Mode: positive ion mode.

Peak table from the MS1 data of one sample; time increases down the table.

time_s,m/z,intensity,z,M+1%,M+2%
52,619.888,1.0e1,-,-,-
52,177.067,4.8e1,-,-,-
54,249.041,5.0e1,-,-,-
55,102.056,2.3e1,-,-,-
56,129.056,2.9e1,-,-,-
56,652.241,5.2e1,-,-,-
56,506.187,4.7e1,-,-,-
56,1209.379,4.6e1,1,58,-
56,161.098,3.1e1,-,-,-
56,1579.997,2.4e1,-,-,-
56,1469.468,1.8e1,-,-,-
57,696.228,4.6e1,-,-,-
57,115.042,3.4e1,-,-,-
57,189.047,2.9e1,-,-,-
57,1081.281,2.5e1,-,-,-
57,157.016,2.5e1,-,-,-
57,225.022,2.4e1,-,-,-
57,305.145,1.6e1,-,-,-
57,112.054,5.1e1,-,-,-
57,713.196,5.0e1,-,-,-
57,541.645,4.4e1,2,88,-
58,777.145,2.9e1,-,-,-
58,370.087,2.3e1,-,-,-
58,294.010,2.2e1,-,-,-
58,776.122,4.5e1,-,-,-
58,673.182,3.7e1,-,-,-
58,836.127,3.4e1,-,-,-
58,775.138,3.0e1,-,-,-
59,337.092,3.6e1,-,-,-
59,368.007,2.7e1,-,-,-
59,486.049,2.7e1,-,-,-
59,531.072,4.1e1,-,-,-
59,859.134,3.7e1,-,-,-
59,874.074,2.6e1,-,-,-
59,487.046,1.8e1,-,-,-
60,460.206,4.7e1,-,-,-
60,322.975,1.8e1,-,-,-
60,519.007,1.2e1,-,-,-
60,184.082,1.2e1,-,-,-
61,495.027,3.9e1,-,-,-
61,145.056,2.0e1,-,-,-
61,116.074,1.1e1,-,-,-
61,889.053,8.1e0,-,-,-
62,369.916,1.2e1,-,-,-
62,159.947,1.0e1,-,-,-
63,334.973,1.4e1,-,-,-
64,185.013,5.3e1,-,-,-
65,143.034,1.5e1,-,-,-
65,321.968,3.7e1,-,-,-
65,157.018,2.9e1,-,-,-
65,324.018,1.2e1,-,-,-
66,322.977,3.7e1,-,-,-
66,141.962,1.9e1,-,-,-
66,265.021,1.9e1,-,-,-
66,264.028,1.7e1,-,-,-
66,393.989,1.7e1,-,-,-
67,229.975,1.7e1,-,-,-
67,123.061,1.2e1,-,-,-
67,177.960,1.0e1,-,-,-
69,275.997,2.2e1,-,-,-
70,130.052,2.3e1,-,-,-
70,363.010,2.0e1,-,-,-
72,141.026,1.5e1,-,-,-
73,185.009,2.2e1,-,-,-
73,396.037,2.0e1,-,-,-
73,365.109,1.9e1,-,-,-
73,338.100,1.1e1,-,-,-
74,259.971,1.3e1,-,-,-
75,383.096,1.3e1,-,-,-
76,136.066,2.3e1,-,-,-
77,139.035,1.5e1,-,-,-
78,157.021,2.9e1,-,-,-
78,308.098,2.3e1,-,-,-
78,130.093,1.7e1,-,-,-
78,101.031,8.1e0,-,-,-
79,260.970,9.1e0,-,-,-
79,261.060,2.1e1,-,-,-
79,161.096,1.9e1,-,-,-
80,127.041,1.2e1,-,-,-
80,124.042,1.1e1,-,-,-
81,227.021,1.3e1,-,-,-
82,191.022,9.1e0,-,-,-
82,113.028,1.0e1,-,-,-
83,117.941,1.0e1,-,-,-
83,115.041,1.4e1,-,-,-
83,167.002,8.4e0,-,-,-
84,263.019,2.2e1,-,-,-
84,261.064,1.5e1,-,-,-
85,123.061,1.3e1,-,-,-
85,246.986,1.0e1,-,-,-
85,114.975,1.2e1,-,-,-
85,202.960,1.1e1,-,-,-
86,381.076,1.8e1,-,-,-
86,277.040,2.6e1,-,-,-
86,308.095,2.5e1,-,-,-
88,123.014,1.4e1,-,-,-
88,141.020,5.2e1,-,-,-
88,113.027,4.9e1,-,-,-
88,227.024,4.4e1,-,-,-
88,461.977,3.3e1,-,-,-
88,463.984,1.4e1,-,-,-
89,405.994,4.7e1,-,-,-
89,125.027,4.5e1,-,-,-
89,450.987,4.2e1,-,-,-
89,189.131,3.6e1,-,-,-
89,193.040,1.2e1,-,-,-
89,115.039,9.9e0,-,-,-
89,410.033,9.1e0,-,-,-
89,222.065,3.8e1,1,16,-
89,406.151,3.5e1,-,-,-
89,453.002,1.4e1,-,-,-
90,440.990,5.0e1,-,-,-
90,230.995,4.5e1,-,-,-
90,147.033,3.8e1,-,-,-
90,335.954,3.7e1,-,-,-
90,201.962,3.6e1,-,-,-
90,287.979,3.3e1,-,-,-
90,187.112,2.3e1,-,-,-
90,293.576,1.7e1,-,-,-
90,130.017,1.4e1,-,-,-
90,294.081,1.1e1,-,-,-
90,289.985,1.1e1,-,-,-
90,409.023,4.6e1,-,-,-
90,215.022,4.2e1,-,-,-
90,175.029,3.4e1,-,-,-
90,116.070,1.2e1,-,-,-
90,148.067,1.2e1,-,-,-
90,407.034,1.2e1,-,-,-
91,263.962,2.8e1,-,-,-
91,291.958,1.9e1,-,-,-
91,229.160,4.3e1,-,-,-
91,188.103,1.7e1,-,-,-
91,322.595,1.5e1,-,-,-
92,202.956,1.0e1,-,-,-
93,141.964,4.7e1,-,-,-
93,114.970,9.1e0,-,-,-
93,256.135,1.4e1,-,-,-
93,143.966,1.4e1,-,-,-
95,277.034,1.6e1,-,-,-
95,145.936,1.1e1,-,-,-
96,130.054,4.1e1,-,-,-
96,228.973,4.3e1,-,-,-
98,211.972,1.9e1,-,-,-
99,139.004,1.4e1,-,-,-
100,159.964,9.1e0,-,-,-
100,113.967,3.3e1,-,-,-
100,143.962,1.5e1,-,-,-
100,117.941,1.2e1,-,-,-
100,189.043,9.1e0,-,-,-
101,278.572,9.1e0,-,-,-
101,514.131,1.8e1,-,-,-
101,158.006,1.0e1,-,-,-
101,127.042,9.1e0,-,-,-
103,117.938,1.7e1,-,-,-
103,145.932,1.2e1,-,-,-
103,190.077,1.8e1,-,-,-
103,323.092,1.3e1,-,-,-
104,114.973,1.2e1,-,-,-
105,385.095,1.1e1,-,-,-
105,139.990,9.1e0,-,-,-
105,128.954,3.6e1,-,-,-
105,145.937,2.0e1,-,-,-
106,130.973,2.8e1,-,-,-
107,130.052,3.4e1,-,-,-
107,322.595,2.7e1,-,-,-
107,323.084,2.0e1,-,-,-
109,330.067,5.3e1,-,-,-
110,333.141,2.6e1,-,-,-
110,128.953,2.4e1,-,-,-
110,142.965,9.1e0,-,-,-
112,666.081,2.0e1,-,-,-
113,119.051,2.8e1,-,-,-
113,538.136,2.0e1,-,-,-
113,667.083,1.5e1,-,-,-
113,355.080,4.9e1,-,-,-
113,189.964,4.5e1,-,-,-
113,130.056,3.4e1,-,-,-
113,298.573,2.9e1,-,-,-
113,213.983,2.7e1,-,-,-
113,276.063,1.3e1,-,-,-
114,152.059,4.5e1,-,-,-
114,219.141,2.9e1,-,-,-
114,241.157,2.7e1,-,-,-
114,450.213,2.2e1,-,-,-
114,215.980,1.6e1,-,-,-
114,361.001,1.0e1,-,-,-
115,111.028,1.5e1,-,-,-
115,130.012,9.1e0,-,-,-
115,430.169,3.3e1,-,-,-
116,189.134,2.2e1,-,-,-
116,142.053,1.6e1,-,-,-
116,169.018,4.6e1,-,-,-
116,186.964,1.7e1,-,-,-
116,159.966,1.0e1,-,-,-
117,130.971,3.3e1,-,-,-
118,613.156,1.4e1,-,-,-
118,121.066,1.2e1,-,-,-
119,141.964,4.6e1,-,-,-
119,128.957,3.1e1,-,-,-
119,588.123,2.6e1,-,-,-
120,219.140,2.4e1,-,-,-
120,112.962,9.1e0,-,-,-
121,141.962,4.9e1,-,-,-
121,158.009,1.8e1,-,-,-
122,288.209,2.3e1,-,-,-
122,116.071,2.2e1,-,-,-
122,153.061,1.5e1,-,-,-
122,193.134,1.4e1,-,-,-
123,385.261,1.4e1,-,-,-
123,133.109,4.7e1,-,-,-
124,253.127,8.2e0,-,-,-
125,117.941,1.5e1,-,-,-
125,186.963,2.4e1,-,-,-
125,158.005,1.8e1,-,-,-
125,114.974,1.3e1,-,-,-
126,128.956,3.3e1,-,-,-
127,145.936,1.3e1,-,-,-
128,111.023,1.7e1,-,-,-
129,422.122,3.6e1,-,-,-
131,261.147,5.2e1,-,-,-
132,143.962,1.0e1,-,-,-
133,186.960,2.7e1,-,-,-
134,114.976,1.4e1,-,-,-
135,269.120,1.8e1,-,-,-
135,130.013,1.3e1,-,-,-
135,130.971,4.5e1,-,-,-
135,268.109,1.3e1,-,-,-
136,177.107,1.5e1,-,-,-
136,100.513,9.1e0,-,-,-
137,151.096,1.5e1,-,-,-
138,538.134,2.1e1,-,-,-
140,189.129,2.1e1,-,-,-
140,128.955,3.6e1,-,-,-
141,283.137,2.1e1,-,-,-
142,115.967,1.3e1,-,-,-
142,112.961,1.2e1,-,-,-
142,139.034,1.0e1,-,-,-
143,215.147,1.2e1,-,-,-
144,217.157,2.5e1,-,-,-
144,128.959,5.2e1,-,-,-
145,111.018,1.8e1,-,-,-
146,305.126,4.4e1,-,-,-
146,121.088,1.7e1,-,-,-
146,130.014,1.1e1,-,-,-
149,247.131,2.2e1,-,-,-
150,111.987,1.1e1,-,-,-
150,145.934,1.7e1,-,-,-
150,112.957,1.1e1,-,-,-
151,158.009,2.3e1,-,-,-
151,114.970,1.4e1,-,-,-
151,111.982,9.8e0,-,-,-
152,130.972,4.5e1,-,-,-
152,110.018,9.4e0,-,-,-
153,131.053,3.8e1,-,-,-
153,149.060,1.5e1,-,-,-
153,107.051,8.5e0,-,-,-
154,452.179,1.3e1,-,-,-
155,188.044,2.2e1,-,-,-
155,130.010,1.4e1,-,-,-
155,112.018,1.0e1,-,-,-
156,348.185,1.2e1,-,-,-
157,434.163,3.9e1,-,-,-
157,338.113,2.2e1,-,-,-
157,206.049,1.2e1,-,-,-
157,126.959,9.1e0,-,-,-
159,169.056,1.6e1,-,-,-
159,155.040,1.5e1,-,-,-
160,186.963,2.3e1,-,-,-
160,171.069,1.9e1,-,-,-
160,208.954,8.1e0,-,-,-
161,128.956,4.4e1,-,-,-
163,405.160,1.1e1,-,-,-
163,111.988,9.1e0,-,-,-
163,130.014,1.2e1,-,-,-
164,173.129,1.3e1,-,-,-
164,331.197,1.1e1,-,-,-
164,221.123,1.0e1,-,-,-
165,111.022,2.6e1,-,-,-
165,141.963,3.7e1,-,-,-
166,112.961,8.4e0,-,-,-
167,404.155,5.1e1,-,-,-
167,308.099,3.0e1,-,-,-
167,145.933,1.6e1,-,-,-
167,182.983,9.1e0,-,-,-
168,128.952,3.7e1,-,-,-
170,156.971,9.4e0,-,-,-
171,248.152,1.6e1,-,-,-
171,130.013,9.1e0,-,-,-
172,102.014,1.3e1,-,-,-
173,115.966,1.3e1,-,-,-
174,112.019,9.1e0,-,-,-
175,114.974,1.3e1,-,-,-
176,350.075,2.9e1,-,-,-
176,117.936,9.1e0,-,-,-
176,110.021,1.0e1,-,-,-
177,243.140,3.2e1,-,-,-
178,130.011,1.5e1,-,-,-
178,111.988,1.2e1,-,-,-
178,117.936,9.1e0,-,-,-
179,186.965,2.7e1,-,-,-
182,110.019,9.1e0,-,-,-
182,169.985,9.1e0,-,-,-
183,158.010,3.0e1,-,-,-
183,186.962,2.6e1,-,-,-
184,111.982,1.7e1,-,-,-
184,112.958,9.1e0,-,-,-
184,236.943,9.1e0,-,-,-
185,145.924,1.1e1,-,-,-
186,253.127,2.9e1,-,-,-
186,434.167,1.0e1,-,-,-
186,235.149,4.9e1,-,-,-
186,229.155,3.7e1,-,-,-
186,114.975,1.2e1,-,-,-
186,111.987,1.1e1,-,-,-
187,102.015,1.3e1,-,-,-
189,141.963,4.2e1,-,-,-
190,158.007,3.0e1,-,-,-
190,115.969,9.1e0,-,-,-
191,154.992,9.7e0,-,-,-
192,130.065,1.2e1,-,-,-
193,114.975,8.9e0,-,-,-
193,207.072,3.1e1,-,-,-
193,443.014,1.5e1,-,-,-
194,406.143,5.3e1,-,-,-
194,483.053,4.8e1,-,-,-
194,140.050,1.9e1,-,-,-
195,182.087,9.1e0,-,-,-
195,117.937,1.1e1,-,-,-
196,112.963,1.0e1,-,-,-
198,145.935,1.6e1,-,-,-
198,360.224,1.0e1,-,-,-
198,154.998,9.8e0,-,-,-
200,186.959,2.8e1,-,-,-
200,169.052,9.9e0,-,-,-
201,757.215,1.1e1,-,-,-
201,117.935,8.7e0,-,-,-
202,465.180,1.1e1,-,-,-
203,581.162,1.1e1,-,-,-
203,111.980,1.1e1,-,-,-
203,190.052,1.6e1,-,-,-
204,112.018,1.6e1,-,-,-
204,110.021,1.0e1,-,-,-
204,115.968,1.0e1,-,-,-
205,599.157,1.6e1,-,-,-
205,112.963,1.4e1,-,-,-
205,130.013,1.1e1,-,-,-
206,128.955,4.6e1,-,-,-
208,154.988,1.0e1,-,-,-
210,111.022,3.2e1,-,-,-
211,611.171,3.8e1,-,-,-
212,100.509,9.1e0,-,-,-
213,163.104,1.7e1,-,-,-
213,130.011,1.1e1,-,-,-
214,334.041,3.4e1,-,-,-
214,127.078,2.5e1,-,-,-
214,117.094,2.3e1,-,-,-
214,457.117,1.2e1,-,-,-
215,111.022,2.6e1,-,-,-
215,102.012,1.0e1,-,-,-
216,609.109,1.9e1,-,-,-
217,607.606,4.0e1,-,-,-
217,681.081,1.7e1,-,-,-
217,604.144,8.7e0,-,-,-
217,1162.301,3.2e1,-,-,-
217,635.065,2.9e1,-,-,-
217,117.937,9.1e0,-,-,-
218,130.161,1.5e1,-,-,-
219,438.184,3.0e1,-,-,-
219,111.990,1.1e1,-,-,-
220,368.124,1.3e1,-,-,-
220,172.001,1.2e1,-,-,-
220,382.251,1.0e1,-,-,-
221,479.090,1.9e1,-,-,-
222,102.016,1.2e1,-,-,-
223,169.983,8.1e0,-,-,-
223,130.968,3.9e1,1,16,-
223,141.965,3.1e1,-,-,-
225,128.955,4.5e1,-,-,-
225,186.964,3.0e1,-,-,-
225,111.021,3.1e1,-,-,-
225,111.983,1.7e1,-,-,-
225,110.023,9.1e0,-,-,-
225,668.353,9.1e0,-,-,-
226,408.185,3.1e1,-,-,-
226,112.961,1.3e1,-,-,-
227,145.940,1.0e1,-,-,-
228,607.611,5.1e1,-,-,-
228,635.068,4.2e1,-,-,-
228,1741.446,3.2e1,1,122,-
228,629.151,1.4e1,-,-,-
228,597.153,4.2e1,-,-,-
228,675.084,1.6e1,-,-,-
228,619.106,1.6e1,-,-,-
228,339.057,1.3e1,-,-,-
228,332.224,1.2e1,-,-,-
228,1794.349,1.1e1,-,-,-
229,597.147,4.7e1,1,32,-
229,582.886,4.5e1,-,-,-
229,1163.294,2.3e1,-,-,-
229,925.144,1.4e1,-,-,-
